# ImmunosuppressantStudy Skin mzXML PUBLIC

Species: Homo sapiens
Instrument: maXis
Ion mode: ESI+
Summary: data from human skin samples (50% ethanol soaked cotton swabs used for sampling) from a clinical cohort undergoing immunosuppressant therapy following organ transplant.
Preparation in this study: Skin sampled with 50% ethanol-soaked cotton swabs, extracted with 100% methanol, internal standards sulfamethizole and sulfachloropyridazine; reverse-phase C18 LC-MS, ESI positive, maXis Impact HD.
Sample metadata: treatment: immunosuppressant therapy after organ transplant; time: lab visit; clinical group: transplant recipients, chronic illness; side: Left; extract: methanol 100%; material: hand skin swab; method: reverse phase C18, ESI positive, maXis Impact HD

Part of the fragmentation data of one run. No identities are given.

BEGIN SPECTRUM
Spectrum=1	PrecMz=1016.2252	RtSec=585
MZ;Rel. Int.
117.091;61
157.127;27
158.124;30
175.134;100
233.176;61
291.219;32
389.247;36
505.339;29
563.379;48
621.420;43
679.455;35
737.498;57
738.503;29
795.546;40
796.548;34
854.579;27
911.628;49
1016.222;33
END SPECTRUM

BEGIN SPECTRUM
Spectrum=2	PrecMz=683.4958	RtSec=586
MZ;Rel. Int.
87.046;64
117.092;93
175.133;76
283.263;48
297.280;39
309.278;42
311.294;82
313.200;46
325.276;55
389.250;74
438.281;47
447.291;100
448.295;38
505.333;96
525.348;36
563.378;56
621.417;76
679.456;56
END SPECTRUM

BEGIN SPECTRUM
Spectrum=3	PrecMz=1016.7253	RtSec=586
MZ;Rel. Int.
99.082;36
117.092;40
157.123;37
175.133;100
204.136;35
233.175;45
291.215;52
389.246;51
505.333;75
563.374;37
621.419;54
679.457;72
737.495;43
738.504;51
853.587;43
854.595;35
969.679;33
1016.721;54
END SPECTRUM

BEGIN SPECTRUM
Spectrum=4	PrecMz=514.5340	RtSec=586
MZ;Rel. Int.
105.074;4
114.126;3
123.039;3
240.271;3
243.279;3
270.321;5
285.337;3
290.287;6
294.309;3
298.342;3
299.354;4
305.101;3
423.478;6
510.582;5
511.588;10
511.860;3
512.529;6
514.534;100
END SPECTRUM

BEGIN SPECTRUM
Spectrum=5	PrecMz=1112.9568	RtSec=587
MZ;Rel. Int.
89.062;48
119.053;91
133.087;59
145.069;23
147.047;64
163.078;50
165.061;28
167.060;34
177.111;27
189.093;46
207.105;100
208.107;23
233.123;23
239.094;30
251.132;56
252.133;29
295.147;21
299.064;20
END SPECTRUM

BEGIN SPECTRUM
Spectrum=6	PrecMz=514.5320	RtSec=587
MZ;Rel. Int.
91.050;3
119.086;4
123.118;2
133.103;3
240.272;3
262.253;2
270.317;4
271.318;3
291.291;4
294.317;3
397.123;3
422.481;2
447.162;2
471.119;3
511.589;15
512.516;3
512.600;2
514.533;100
END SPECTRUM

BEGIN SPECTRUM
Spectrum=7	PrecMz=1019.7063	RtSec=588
MZ;Rel. Int.
99.082;15
157.123;16
175.134;20
233.176;22
389.243;20
505.333;21
563.388;18
564.388;16
621.417;37
679.462;30
680.462;16
737.504;21
795.546;19
911.635;21
912.632;14
1017.683;26
1018.186;27
1019.709;100
END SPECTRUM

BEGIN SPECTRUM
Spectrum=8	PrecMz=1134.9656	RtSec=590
MZ;Rel. Int.
89.061;44
119.053;57
133.087;100
145.070;19
147.047;53
163.080;62
164.078;17
167.054;26
177.113;67
207.104;75
225.041;24
239.094;47
249.147;16
251.128;46
337.210;17
357.061;20
381.224;17
1134.976;22
END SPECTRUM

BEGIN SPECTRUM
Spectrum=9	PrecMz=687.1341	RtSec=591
MZ;Rel. Int.
283.260;17
331.214;15
380.246;15
380.745;16
389.252;23
409.274;15
409.767;19
431.276;17
438.788;17
447.290;22
467.306;18
505.331;23
525.351;18
563.375;26
564.382;21
621.415;20
685.553;45
687.134;100
END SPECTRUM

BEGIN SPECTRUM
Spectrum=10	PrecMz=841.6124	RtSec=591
MZ;Rel. Int.
115.114;38
116.114;18
157.124;18
173.156;100
231.195;30
233.178;23
269.242;30
277.098;17
313.193;28
347.281;23
429.285;23
447.295;18
545.371;18
839.011;32
839.318;19
839.392;21
839.676;34
839.948;18
END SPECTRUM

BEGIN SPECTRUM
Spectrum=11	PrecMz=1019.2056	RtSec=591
MZ;Rel. Int.
117.091;19
175.135;26
233.174;14
389.247;10
505.330;10
563.376;14
621.417;13
679.464;12
737.502;13
795.548;12
853.584;15
911.626;13
912.614;15
970.687;13
1016.732;13
1017.239;13
1017.682;10
1019.205;100
END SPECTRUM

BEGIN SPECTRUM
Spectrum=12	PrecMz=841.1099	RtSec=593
MZ;Rel. Int.
97.092;18
115.110;21
117.094;38
173.153;100
173.193;18
185.142;20
231.193;25
233.175;35
243.173;31
251.182;19
269.252;23
289.229;22
291.203;20
371.238;26
543.375;23
838.641;42
839.010;26
839.523;24
END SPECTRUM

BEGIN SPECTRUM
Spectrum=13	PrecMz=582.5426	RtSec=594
MZ;Rel. Int.
227.201;7
253.217;7
255.233;83
256.233;25
283.263;100
284.267;32
285.273;10
298.351;4
307.306;4
311.300;7
548.614;9
549.621;4
578.657;5
579.604;5
579.661;7
580.595;5
580.644;12
582.545;21
END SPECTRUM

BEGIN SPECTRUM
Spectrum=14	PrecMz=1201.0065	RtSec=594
MZ;Rel. Int.
89.061;48
119.054;60
131.075;15
133.086;100
145.068;24
147.047;72
159.107;22
163.080;57
167.055;21
177.114;53
189.095;27
207.106;63
233.119;22
240.091;18
251.129;37
295.156;29
355.072;18
1199.049;16
END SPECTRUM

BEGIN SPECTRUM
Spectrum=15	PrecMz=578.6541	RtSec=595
MZ;Rel. Int.
166.020;5
241.219;5
249.115;5
253.221;6
255.232;100
256.234;5
281.247;11
282.284;5
283.264;83
298.345;6
312.333;6
317.205;5
335.143;5
365.145;5
366.421;5
576.578;10
576.641;18
578.659;74
END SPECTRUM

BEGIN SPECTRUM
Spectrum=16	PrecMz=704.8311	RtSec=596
MZ;Rel. Int.
117.092;44
233.174;56
309.285;100
371.240;38
380.244;51
387.240;61
389.246;85
400.251;50
409.256;41
447.288;70
467.310;53
563.373;47
564.386;44
583.909;49
603.404;41
621.418;59
641.928;48
679.457;62
END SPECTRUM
